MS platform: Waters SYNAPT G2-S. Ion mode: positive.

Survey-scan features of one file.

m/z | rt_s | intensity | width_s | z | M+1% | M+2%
284.234 | 401 | 3.0e2 | 11 | - | - | -
413.272 | 402 | 2.4e2 | 3 | - | - | -
230.885 | 402 | 2.9e2 | 6 | - | - | -
195.905 | 402 | 2.7e2 | 3 | - | - | -
190.927 | 403 | 2.3e2 | 6 | - | - | -
170.088 | 403 | 2.5e2 | 1 | - | - | -
116.968 | 404 | 2.6e2 | 2 | - | - | -
317.048 | 404 | 4.0e2 | 3 | - | - | -
214.914 | 404 | 2.6e2 | 2 | - | - | -
197.122 | 405 | 3.1e2 | 2 | - | - | -
233.071 | 405 | 2.8e2 | 1 | - | - | -
453.215 | 406 | 5.0e2 | 2 | - | - | -
219.052 | 406 | 3.3e2 | 4 | - | - | -
437.240 | 406 | 5.4e2 | 4 | 1 | 42 | -
433.286 | 406 | 2.5e2 | 1 | - | - | -
416.261 | 406 | 2.4e2 | 3 | - | - | -
195.906 | 407 | 3.5e2 | 3 | - | - | -
281.097 | 407 | 2.8e2 | 2 | - | - | -
433.289 | 407 | 3.1e2 | 4 | - | - | -
136.923 | 408 | 2.7e2 | 1 | - | - | -
229.136 | 408 | 2.4e2 | 4 | - | - | -
156.036 | 408 | 2.5e2 | 1 | - | - | -
197.123 | 408 | 3.0e2 | 1 | - | - | -
219.049 | 409 | 3.5e2 | 7 | - | - | -
183.106 | 409 | 3.1e2 | 2 | - | - | -
179.058 | 409 | 2.5e2 | 4 | - | - | -
192.943 | 409 | 2.3e2 | 1 | - | - | -
413.271 | 410 | 3.5e2 | 2 | - | - | -
177.121 | 410 | 2.4e2 | 2 | - | - | -
190.927 | 410 | 2.5e2 | 2 | - | - | -
194.111 | 411 | 4.4e2 | 2 | - | - | -
104.000 | 411 | 3.5e2 | 5 | - | - | -
84.952 | 411 | 6.1e2 | 12 | - | - | -
156.035 | 411 | 2.8e2 | 7 | - | - | -
219.051 | 411 | 4.2e2 | 2 | - | - | -
281.097 | 411 | 2.6e2 | 3 | - | - | -
284.236 | 411 | 2.4e2 | 4 | - | - | -
158.090 | 412 | 4.0e2 | 2 | - | - | -
139.980 | 412 | 3.8e2 | 8 | - | - | -
216.123 | 412 | 3.8e2 | 6 | - | - | -
100.949 | 412 | 3.1e2 | 6 | - | - | -
141.950 | 413 | 4.6e2 | 1 | - | - | -
161.090 | 413 | 2.7e2 | 2 | - | - | -
281.095 | 414 | 2.8e2 | 4 | - | - | -
214.912 | 414 | 4.3e2 | 9 | - | - | -
191.137 | 416 | 6.1e2 | 3 | - | - | -
284.234 | 416 | 3.3e2 | 4 | - | - | -
151.915 | 417 | 2.3e2 | 3 | - | - | -
72.929 | 417 | 5.3e2 | 3 | - | - | -
302.076 | 417 | 2.5e2 | 3 | - | - | -
245.132 | 418 | 3.7e2 | 1 | - | - | -
317.046 | 418 | 3.7e2 | 2 | - | - | -
192.153 | 418 | 2.3e2 | 3 | - | - | -
477.313 | 418 | 4.7e2 | 1 | - | - | -
497.245 | 418 | 4.5e2 | 2 | - | - | -
216.125 | 418 | 3.2e2 | 7 | - | - | -
157.077 | 418 | 3.0e2 | 1 | - | - | -
230.884 | 419 | 4.5e2 | 1 | - | - | -
284.239 | 419 | 2.8e2 | 2 | - | - | -
91.047 | 419 | 2.4e2 | 1 | - | - | -
171.142 | 419 | 4.1e2 | 6 | - | - | -
199.174 | 419 | 2.7e2 | 2 | - | - | -
104.001 | 420 | 4.0e2 | 3 | - | - | -
293.108 | 420 | 3.3e2 | 3 | - | - | -
230.886 | 420 | 2.4e2 | 3 | - | - | -
259.148 | 421 | 3.1e2 | 2 | - | - | -
151.915 | 421 | 2.7e2 | 2 | - | - | -
137.957 | 421 | 2.4e2 | 2 | - | - | -
281.097 | 422 | 2.8e2 | 11 | - | - | -
190.930 | 422 | 2.3e2 | 3 | - | - | -
334.223 | 422 | 4.0e2 | 3 | - | - | -
150.121 | 423 | 2.8e2 | 3 | - | - | -
149.016 | 423 | 3.6e2 | 3 | - | - | -
195.906 | 423 | 3.6e2 | 2 | - | - | -
293.104 | 424 | 2.9e2 | 3 | - | - | -
137.958 | 424 | 2.3e2 | 2 | - | - | -
235.165 | 425 | 2.6e2 | 1 | - | - | -
163.031 | 425 | 2.9e2 | 1 | - | - | -
192.153 | 425 | 4.0e2 | 3 | - | - | -
156.035 | 425 | 3.8e2 | 1 | - | - | -
199.088 | 426 | 4.0e2 | 5 | - | - | -
183.107 | 426 | 3.7e2 | 3 | - | - | -
141.951 | 426 | 3.0e2 | 4 | - | - | -
200.139 | 426 | 3.0e2 | 2 | - | - | -
116.967 | 426 | 2.5e2 | 2 | - | - | -
541.271 | 426 | 3.5e2 | 2 | - | - | -
284.235 | 427 | 2.5e2 | 1 | - | - | -
229.135 | 428 | 2.9e2 | 2 | - | - | -
293.106 | 428 | 3.2e2 | 1 | - | - | -
156.035 | 428 | 2.5e2 | 1 | - | - | -
317.049 | 428 | 3.2e2 | 2 | - | - | -
213.105 | 428 | 4.4e2 | 7 | - | - | -
521.344 | 429 | 5.7e2 | 2 | 1 | 38 | -
284.232 | 429 | 2.4e2 | 6 | - | - | -
190.928 | 429 | 3.3e2 | 2 | - | - | -
259.148 | 429 | 4.3e2 | 6 | - | - | -
271.112 | 429 | 2.5e2 | 3 | - | - | -
194.112 | 429 | 3.5e2 | 3 | - | - | -
413.271 | 429 | 2.9e2 | 2 | - | - | -
219.050 | 429 | 3.3e2 | 2 | - | - | -
525.295 | 430 | 3.0e2 | 4 | - | - | -
231.116 | 430 | 3.0e2 | 7 | - | - | -
157.077 | 430 | 3.2e2 | 1 | - | - | -
199.174 | 430 | 2.6e2 | 2 | - | - | -
191.935 | 431 | 3.5e2 | 3 | - | - | -
233.068 | 431 | 2.3e2 | 4 | - | - | -
214.912 | 433 | 3.9e2 | 6 | - | - | -
102.005 | 433 | 2.9e2 | 5 | - | - | -
112.948 | 435 | 2.6e2 | 4 | - | - | -
295.086 | 435 | 3.5e2 | 8 | - | - | -
585.303 | 435 | 2.8e2 | 3 | - | - | -
199.176 | 435 | 2.7e2 | 2 | - | - | -
139.981 | 435 | 4.4e2 | 2 | - | - | -
200.139 | 435 | 2.3e2 | 14 | - | - | -
547.342 | 436 | 4.4e2 | 4 | - | - | -
569.326 | 436 | 4.7e2 | 4 | - | - | -
317.049 | 436 | 3.2e2 | 3 | - | - | -
179.057 | 437 | 2.7e2 | 2 | - | - | -
171.142 | 437 | 4.0e2 | 1 | - | - | -
201.882 | 438 | 2.4e2 | 4 | - | - | -
230.884 | 438 | 2.9e2 | 3 | - | - | -
302.076 | 438 | 3.8e2 | 3 | - | - | -
191.136 | 438 | 4.4e2 | 3 | - | - | -
195.906 | 438 | 2.7e2 | 8 | - | - | -
137.956 | 439 | 2.4e2 | 13 | - | - | -
213.104 | 439 | 4.7e2 | 2 | - | - | -
413.268 | 439 | 2.9e2 | 1 | - | - | -
171.144 | 439 | 3.8e2 | 1 | - | - | -
429.244 | 439 | 3.5e2 | 1 | - | - | -
293.108 | 439 | 2.8e2 | 1 | - | - | -
157.076 | 439 | 2.6e2 | 1 | - | - | -
141.951 | 440 | 2.8e2 | 5 | - | - | -
317.050 | 440 | 3.8e2 | 2 | - | - | -
191.933 | 440 | 2.7e2 | 2 | - | - | -
194.110 | 441 | 5.1e2 | 2 | - | - | -
293.106 | 441 | 3.2e2 | 4 | - | - | -
613.356 | 441 | 2.8e2 | 3 | - | - | -
609.404 | 441 | 3.5e2 | 2 | - | - | -
149.016 | 442 | 3.3e2 | 2 | - | - | -
184.106 | 442 | 3.4e2 | 6 | - | - | -
239.087 | 443 | 3.7e2 | 2 | - | - | -
591.371 | 443 | 2.3e2 | 3 | - | - | -
141.976 | 443 | 2.3e2 | 5 | - | - | -
219.051 | 444 | 4.5e2 | 3 | - | - | -
177.121 | 444 | 2.5e2 | 7 | - | - | -
287.144 | 444 | 2.8e2 | 4 | - | - | -
295.086 | 445 | 4.1e2 | 3 | - | - | -
652.423 | 445 | 5.5e2 | 2 | 1 | 50 | -
284.235 | 445 | 2.8e2 | 2 | - | - | -
657.253 | 445 | 2.6e2 | 7 | - | - | -
144.975 | 445 | 2.3e2 | 4 | - | - | -
255.119 | 445 | 2.4e2 | 2 | - | - | -
986.388 | 446 | 3.6e2 | 2 | - | - | -
236.162 | 447 | 4.2e2 | 9 | - | - | -
192.153 | 447 | 2.7e2 | 6 | - | - | -
183.107 | 447 | 3.6e2 | 7 | - | - | -
366.141 | 447 | 3.5e2 | 5 | - | - | -
289.161 | 447 | 4.3e2 | 2 | - | - | -
317.047 | 447 | 3.0e2 | 17 | - | - | -
194.111 | 448 | 3.8e2 | 7 | - | - | -
141.976 | 448 | 2.6e2 | 5 | - | - | -
284.234 | 448 | 2.6e2 | 4 | - | - | -
902.359 | 449 | 2.6e2 | 3 | - | - | -
204.080 | 451 | 2.9e2 | 5 | - | - | -
295.087 | 451 | 2.7e2 | 4 | - | - | -
158.184 | 451 | 3.5e2 | 5 | - | - | -
137.034 | 451 | 2.9e2 | 8 | - | - | -
158.183 | 451 | 3.4e2 | 2 | - | - | -
945.377 | 451 | 4.3e2 | 6 | - | - | -
103.948 | 451 | 2.8e2 | 5 | - | - | -
190.928 | 453 | 3.1e2 | 5 | - | - | -
214.912 | 454 | 4.2e2 | 4 | - | - | -
293.106 | 454 | 3.5e2 | 9 | - | - | -
366.139 | 454 | 4.8e2 | 4 | - | - | -
944.386 | 454 | 2.9e2 | 1 | - | - | -
740.487 | 455 | 3.7e2 | 2 | - | - | -
694.121 | 455 | 3.4e2 | 3 | - | - | -
413.268 | 455 | 3.4e2 | 13 | - | - | -
902.355 | 455 | 2.5e2 | 2 | - | - | -
302.077 | 455 | 2.6e2 | 3 | - | - | -
179.058 | 456 | 3.8e2 | 6 | - | - | -
163.032 | 456 | 2.7e2 | 9 | - | - | -
945.370 | 456 | 2.6e2 | 3 | - | - | -
100.104 | 457 | 3.9e2 | 3 | - | - | -
219.049 | 457 | 3.0e2 | 2 | - | - | -
384.237 | 457 | 4.4e2 | 3 | - | - | -
192.153 | 457 | 2.7e2 | 3 | - | - | -
281.098 | 457 | 2.4e2 | 3 | - | - | -
392.751 | 457 | 3.0e2 | 4 | - | - | -
149.016 | 457 | 2.8e2 | 8 | - | - | -
102.005 | 458 | 3.0e2 | 9 | - | - | -
183.107 | 458 | 2.8e2 | 3 | - | - | -
944.372 | 458 | 5.3e2 | 4 | - | - | -
287.119 | 459 | 2.7e2 | 3 | - | - | -
287.144 | 459 | 5.6e2 | 15 | - | - | -
230.885 | 460 | 2.5e2 | 23 | - | - | -
986.384 | 460 | 2.5e2 | 6 | - | - | -
219.051 | 461 | 3.1e2 | 5 | - | - | -
174.119 | 461 | 3.0e2 | 3 | - | - | -
945.375 | 461 | 2.3e2 | 4 | - | - | -
293.106 | 462 | 3.6e2 | 11 | - | - | -
406.252 | 462 | 3.4e2 | 5 | 2 | 79 | -
414.766 | 462 | 5.9e2 | 3 | 2 | 42 | -
104.001 | 462 | 4.5e2 | 5 | - | - | -
227.123 | 463 | 5.0e2 | 2 | - | - | -
111.961 | 463 | 2.7e2 | 3 | - | - | -
285.128 | 463 | 5.9e2 | 4 | - | - | -
291.109 | 463 | 4.3e2 | 5 | - | - | -
445.293 | 463 | 3.8e2 | 5 | - | - | -
245.133 | 463 | 3.4e2 | 4 | - | - | -
366.141 | 463 | 2.9e2 | 10 | - | - | -
284.233 | 464 | 3.1e2 | 12 | - | - | -
127.068 | 464 | 3.0e2 | 2 | - | - | -
199.089 | 464 | 4.4e2 | 7 | - | - | -
149.016 | 464 | 2.3e2 | 5 | - | - | -
255.059 | 464 | 5.3e2 | 3 | - | - | -
214.913 | 464 | 3.6e2 | 5 | - | - | -
301.057 | 464 | 3.5e2 | 3 | - | - | -
428.266 | 464 | 3.7e2 | 4 | - | - | -
199.091 | 464 | 3.5e2 | 5 | - | - | -
219.052 | 464 | 3.2e2 | 5 | - | - | -
190.927 | 464 | 2.8e2 | 10 | - | - | -
83.041 | 465 | 3.6e2 | 5 | - | - | -
101.052 | 465 | 3.0e2 | 4 | - | - | -
945.377 | 465 | 2.4e2 | 3 | - | - | -
467.306 | 467 | 5.9e2 | 5 | - | - | -
191.137 | 467 | 5.8e2 | 6 | - | - | -
141.976 | 467 | 3.2e2 | 6 | - | - | -
118.057 | 467 | 2.4e2 | 9 | - | - | -
102.005 | 468 | 2.6e2 | 1 | - | - | -
177.121 | 468 | 2.5e2 | 10 | - | - | -
213.105 | 468 | 3.1e2 | 8 | - | - | -
317.047 | 468 | 3.1e2 | 4 | - | - | -
489.822 | 469 | 4.7e2 | 2 | - | - | -
491.796 | 469 | 2.7e2 | 3 | - | - | -
480.808 | 470 | 5.1e2 | 4 | - | - | -
245.110 | 470 | 3.8e2 | 8 | - | - | -
149.016 | 471 | 3.8e2 | 3 | - | - | -
657.253 | 471 | 2.8e2 | 8 | - | - | -
481.310 | 471 | 2.5e2 | 4 | - | - | -
214.912 | 471 | 4.2e2 | 1 | - | - | -
199.175 | 472 | 2.6e2 | 2 | - | - | -
302.076 | 472 | 3.0e2 | 8 | - | - | -
281.096 | 472 | 2.6e2 | 4 | - | - | -
267.154 | 472 | 2.4e2 | 3 | - | - | -
502.822 | 472 | 4.8e2 | 1 | - | - | -
362.253 | 473 | 4.3e2 | 2 | - | - | -
218.108 | 473 | 2.7e2 | 1 | - | - | -
258.146 | 473 | 2.6e2 | 1 | - | - | -
213.105 | 473 | 2.3e2 | 3 | - | - | -
102.005 | 474 | 3.0e2 | 6 | - | - | -
900.484 | 474 | 3.5e2 | 2 | - | - | -
137.957 | 474 | 3.1e2 | 5 | - | - | -
237.166 | 474 | 3.6e2 | 8 | - | - | -
366.140 | 474 | 3.1e2 | 6 | - | - | -
183.106 | 474 | 3.3e2 | 8 | - | - | -
533.349 | 474 | 3.1e2 | 6 | - | - | -
163.031 | 474 | 2.7e2 | 8 | - | - | -
429.242 | 475 | 2.7e2 | 6 | - | - | -
141.951 | 475 | 3.7e2 | 1 | - | - | -
227.121 | 475 | 3.4e2 | 8 | - | - | -
230.884 | 475 | 2.9e2 | 5 | - | - | -
944.371 | 475 | 3.8e2 | 3 | - | - | -
141.976 | 475 | 3.3e2 | 8 | - | - | -
179.057 | 475 | 2.8e2 | 8 | - | - | -
115.956 | 476 | 2.3e2 | 4 | - | - | -
219.052 | 476 | 3.4e2 | 3 | - | - | -
185.108 | 476 | 3.0e2 | 2 | - | - | -
836.236 | 476 | 4.2e2 | 2 | - | - | -
190.927 | 477 | 2.7e2 | 12 | - | - | -
219.133 | 478 | 2.6e2 | 3 | - | - | -
555.367 | 478 | 2.3e2 | 3 | - | - | -
102.004 | 478 | 3.6e2 | 3 | - | - | -
243.027 | 478 | 4.5e2 | 4 | - | - | -
211.089 | 478 | 4.4e2 | 4 | - | - | -
277.138 | 478 | 4.0e2 | 3 | - | - | -
245.027 | 478 | 2.4e2 | 3 | - | - | -
240.086 | 478 | 4.0e2 | 5 | - | - | -
302.075 | 478 | 3.9e2 | 5 | - | - | -
192.153 | 478 | 3.5e2 | 16 | - | - | -
900.490 | 478 | 2.9e2 | 2 | - | - | -
118.057 | 478 | 2.8e2 | 11 | - | - | -
233.071 | 479 | 4.0e2 | 7 | - | - | -
209.044 | 479 | 2.7e2 | 3 | - | - | -
139.000 | 479 | 3.3e2 | 2 | - | - | -
171.143 | 480 | 4.2e2 | 4 | - | - | -
281.097 | 480 | 2.4e2 | 6 | - | - | -
158.184 | 480 | 2.7e2 | 5 | - | - | -
125.978 | 481 | 2.8e2 | 5 | - | - | -
141.977 | 483 | 2.7e2 | 5 | - | - | -
161.090 | 484 | 3.7e2 | 4 | - | - | -
230.885 | 484 | 2.6e2 | 5 | - | - | -
237.164 | 484 | 3.2e2 | 5 | - | - | -
158.089 | 484 | 2.3e2 | 7 | - | - | -
317.049 | 485 | 2.8e2 | 4 | - | - | -
213.104 | 485 | 2.3e2 | 7 | - | - | -
657.253 | 485 | 3.1e2 | 12 | - | - | -
900.558 | 485 | 2.3e2 | 2 | - | - | -
273.107 | 485 | 5.3e2 | 3 | - | - | -
259.135 | 485 | 2.3e2 | 4 | - | - | -
366.142 | 486 | 2.4e2 | 2 | - | - | -
199.032 | 486 | 3.7e2 | 3 | - | - | -
111.037 | 486 | 2.8e2 | 1 | - | - | -
269.134 | 486 | 2.6e2 | 3 | - | - | -
899.339 | 486 | 4.2e2 | 2 | - | - | -
834.950 | 487 | 4.1e2 | 2 | - | - | -
900.405 | 487 | 2.8e2 | 2 | - | - | -
149.016 | 487 | 2.7e2 | 9 | - | - | -
158.089 | 487 | 2.5e2 | 6 | - | - | -
293.105 | 487 | 4.2e2 | 3 | - | - | -
112.946 | 487 | 3.8e2 | 1 | - | - | -
241.064 | 487 | 3.5e2 | 5 | - | - | -
200.139 | 488 | 3.3e2 | 10 | - | - | -
235.041 | 488 | 3.1e2 | 6 | - | - | -
179.058 | 488 | 2.3e2 | 4 | - | - | -
271.111 | 488 | 4.1e2 | 10 | - | - | -
251.015 | 488 | 2.3e2 | 8 | - | - | -
900.332 | 489 | 5.4e2 | 3 | - | - | -
366.142 | 489 | 2.4e2 | 3 | - | - | -
975.113 | 490 | 2.4e2 | 3 | - | - | -
124.078 | 490 | 2.3e2 | 2 | - | - | -
130.959 | 490 | 3.2e2 | 1 | - | - | -
213.105 | 490 | 2.9e2 | 5 | - | - | -
317.047 | 490 | 2.5e2 | 4 | - | - | -
219.051 | 490 | 3.7e2 | 14 | - | - | -
974.038 | 490 | 2.8e2 | 2 | - | - | -
975.449 | 491 | 2.9e2 | 1 | - | - | -
178.062 | 491 | 2.4e2 | 6 | - | - | -
174.006 | 491 | 2.6e2 | 5 | - | - | -
94.957 | 491 | 2.3e2 | 4 | - | - | -
281.049 | 491 | 2.3e2 | 2 | - | - | -
161.089 | 492 | 3.6e2 | 4 | - | - | -
199.174 | 492 | 3.3e2 | 5 | - | - | -
251.121 | 493 | 2.3e2 | 3 | - | - | -
317.048 | 493 | 3.2e2 | 4 | - | - | -
190.927 | 493 | 2.8e2 | 9 | - | - | -
191.136 | 493 | 5.0e2 | 4 | - | - | -
157.077 | 493 | 3.2e2 | 1 | - | - | -
137.957 | 493 | 2.9e2 | 6 | - | - | -
900.491 | 494 | 5.7e2 | 3 | - | - | -
345.191 | 494 | 2.4e2 | 5 | - | - | -
309.225 | 494 | 5.0e2 | 9 | - | - | -
256.119 | 494 | 3.1e2 | 7 | - | - | -
230.885 | 496 | 2.7e2 | 7 | - | - | -
230.140 | 496 | 3.3e2 | 2 | - | - | -
975.531 | 496 | 3.1e2 | 2 | - | - | -
481.287 | 496 | 2.3e2 | 3 | - | - | -
462.273 | 497 | 5.2e2 | 3 | - | - | -
117.083 | 497 | 2.3e2 | 4 | - | - | -
462.276 | 497 | 3.3e2 | 3 | - | - | -
102.005 | 497 | 2.8e2 | 3 | - | - | -
279.155 | 498 | 3.0e2 | 4 | - | - | -
269.096 | 498 | 2.6e2 | 7 | - | - | -
219.049 | 499 | 3.9e2 | 5 | - | - | -
180.074 | 499 | 2.8e2 | 3 | - | - | -
284.292 | 500 | 2.7e2 | 5 | - | - | -
119.078 | 500 | 2.7e2 | 8 | - | - | -
98.977 | 500 | 2.6e2 | 3 | - | - | -
179.057 | 500 | 2.5e2 | 7 | - | - | -
255.153 | 501 | 2.9e2 | 4 | - | - | -
105.946 | 501 | 3.1e2 | 5 | - | - | -
112.947 | 501 | 2.5e2 | 2 | - | - | -
413.270 | 502 | 3.0e2 | 2 | - | - | -
219.052 | 502 | 3.8e2 | 3 | - | - | -
230.885 | 502 | 2.8e2 | 10 | - | - | -
174.006 | 503 | 2.6e2 | 3 | - | - | -
89.063 | 503 | 2.6e2 | 3 | - | - | -
183.107 | 503 | 3.3e2 | 3 | - | - | -
77.030 | 504 | 3.3e2 | 5 | - | - | -
281.096 | 504 | 2.6e2 | 9 | - | - | -
141.975 | 504 | 3.2e2 | 4 | - | - | -
185.108 | 504 | 3.2e2 | 7 | - | - | -
213.105 | 504 | 2.7e2 | 4 | - | - | -
295.047 | 505 | 3.1e2 | 3 | - | - | -
112.948 | 505 | 2.4e2 | 1 | - | - | -
72.929 | 505 | 5.1e2 | 6 | - | - | -
156.036 | 506 | 2.4e2 | 5 | - | - | -
200.139 | 506 | 2.4e2 | 14 | - | - | -
192.153 | 506 | 3.8e2 | 7 | - | - | -
252.022 | 506 | 2.7e2 | 11 | - | - | -
179.057 | 506 | 2.5e2 | 2 | - | - | -
158.090 | 506 | 2.3e2 | 3 | - | - | -
271.148 | 507 | 4.7e2 | 8 | - | - | -
284.233 | 507 | 4.4e2 | 8 | - | - | -
199.175 | 507 | 2.4e2 | 4 | - | - | -
293.109 | 507 | 3.4e2 | 3 | - | - | -
219.050 | 507 | 3.1e2 | 12 | - | - | -
284.237 | 508 | 2.5e2 | 2 | - | - | -
157.077 | 508 | 2.6e2 | 4 | - | - | -
115.956 | 508 | 2.4e2 | 1 | - | - | -
138.035 | 508 | 2.3e2 | 4 | - | - | -
151.050 | 509 | 3.1e2 | 3 | - | - | -
190.927 | 509 | 2.5e2 | 7 | - | - | -
105.946 | 509 | 2.4e2 | 2 | - | - | -
293.105 | 510 | 3.3e2 | 3 | - | - | -
102.005 | 510 | 2.5e2 | 2 | - | - | -
214.912 | 510 | 5.6e2 | 4 | - | - | -
156.034 | 510 | 2.9e2 | 3 | - | - | -
149.016 | 510 | 2.5e2 | 3 | - | - | -
163.069 | 510 | 3.7e2 | 5 | - | - | -
